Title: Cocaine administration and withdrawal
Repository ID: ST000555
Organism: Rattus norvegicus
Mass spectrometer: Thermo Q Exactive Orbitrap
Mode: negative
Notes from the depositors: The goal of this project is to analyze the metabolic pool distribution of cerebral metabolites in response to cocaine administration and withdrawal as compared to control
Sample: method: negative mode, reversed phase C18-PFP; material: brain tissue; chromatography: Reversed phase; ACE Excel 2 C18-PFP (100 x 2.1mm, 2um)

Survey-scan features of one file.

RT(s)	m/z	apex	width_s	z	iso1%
75	963.0	3.8e4	2	1	37
75	216.0	2.2e4	2	1	16
75	359.1	1.2e4	4	1	23
75	203.1	9.1e3	2	1	18
76	180.1	1.2e4	4	-	-
76	361.1	1.1e4	3	-	-
77	358.1	1.3e4	4	-	-
78	544.2	9.5e3	2	-	-
78	929.1	8.9e3	4	1	34
78	494.2	2.6e4	3	-	-
78	191.1	7.3e3	2	-	-
78	235.0	6.6e3	2	-	-
79	206.0	1.4e4	3	-	-
79	245.2	1.8e4	2	1	15
79	494.8	1.1e4	4	-	-
79	236.1	1.0e4	2	-	-
80	277.1	6.9e3	3	-	-
80	230.1	8.8e3	3	-	-
80	210.1	7.9e3	2	-	-
80	181.1	1.1e4	2	1	12
80	461.2	7.2e3	2	1	21
81	575.2	2.0e4	3	1	17
81	335.1	1.6e4	2	1	29
81	149.0	1.6e4	2	1	13
81	337.1	8.5e3	2	-	-
82	398.2	1.8e4	2	-	-
82	137.0	7.1e3	2	-	-
82	582.3	6.1e3	5	1	25
82	737.9	5.1e4	3	-	-
82	656.3	2.5e4	2	1	67
82	370.1	1.7e4	2	1	13
82	273.1	1.4e4	2	-	-
83	329.1	2.5e4	1	1	24
83	385.2	2.5e4	2	1	20
83	473.0	8.7e3	3	-	-
83	344.1	4.1e4	2	1	10
83	883.7	2.8e4	2	1	35
83	515.1	1.7e4	3	1	33
83	841.3	1.5e4	2	1	26
83	802.7	1.4e4	1	-	-
83	957.7	8.9e3	2	1	27
83	930.0	8.0e3	2	-	-
83	360.2	7.1e3	2	-	-
84	858.0	5.5e4	3	1	60
84	188.0	2.7e4	2	1	22
84	819.7	1.9e4	3	-	-
84	579.1	1.5e4	2	1	39
84	224.1	1.0e4	2	-	-
84	503.1	7.0e3	2	-	-
84	922.1	6.9e3	2	1	45
84	910.2	6.3e3	3	1	37
84	401.2	2.7e4	2	1	21
84	982.4	1.5e4	3	-	-
84	116.1	1.4e4	2	-	-
84	358.2	1.2e4	2	1	30
84	581.3	1.2e4	2	-	-
84	661.9	9.7e3	2	1	36
85	318.0	5.5e4	4	1	18
85	274.2	1.6e4	1	-	-
85	340.1	8.7e3	1	-	-
85	260.2	2.2e4	2	-	-
85	225.2	6.8e3	2	-	-
86	194.1	3.8e4	2	1	14
86	439.0	1.1e4	2	-	-
86	344.1	6.2e4	2	1	18
86	393.1	5.7e4	2	1	20
86	587.9	3.8e4	2	1	31
86	386.2	2.8e4	2	1	22
86	155.1	2.4e4	2	1	11
86	289.0	1.8e4	2	-	-
86	149.0	1.2e4	2	-	-
86	495.2	1.2e4	1	-	-
86	341.1	9.9e3	2	1	32
86	525.1	9.4e3	3	-	-
86	190.1	8.5e3	2	-	-
86	509.2	7.7e3	1	1	50
86	283.1	7.3e3	2	-	-
86	200.2	6.6e3	2	-	-
86	643.2	6.6e3	3	1	54
86	197.1	6.3e3	6	-	-
86	329.1	2.7e4	2	1	25
86	399.1	8.1e3	4	-	-
86	306.1	7.4e3	2	-	-
86	396.3	6.9e3	2	-	-
86	281.2	6.8e3	2	-	-
86	640.2	6.3e3	2	-	-
87	423.0	5.9e4	2	1	22
87	417.3	1.3e4	2	1	17
87	173.1	1.1e4	2	-	-
87	217.1	1.0e4	2	-	-
87	555.0	8.7e3	2	-	-
87	404.2	8.4e3	2	-	-
87	261.0	6.7e3	2	-	-
87	381.2	2.6e4	2	1	22
87	298.1	7.5e3	2	-	-
87	398.1	6.7e3	1	-	-
87	893.1	6.3e3	2	1	40
88	528.9	3.1e4	2	1	18
88	88.0	1.3e4	2	-	-
88	769.8	1.1e4	3	1	57
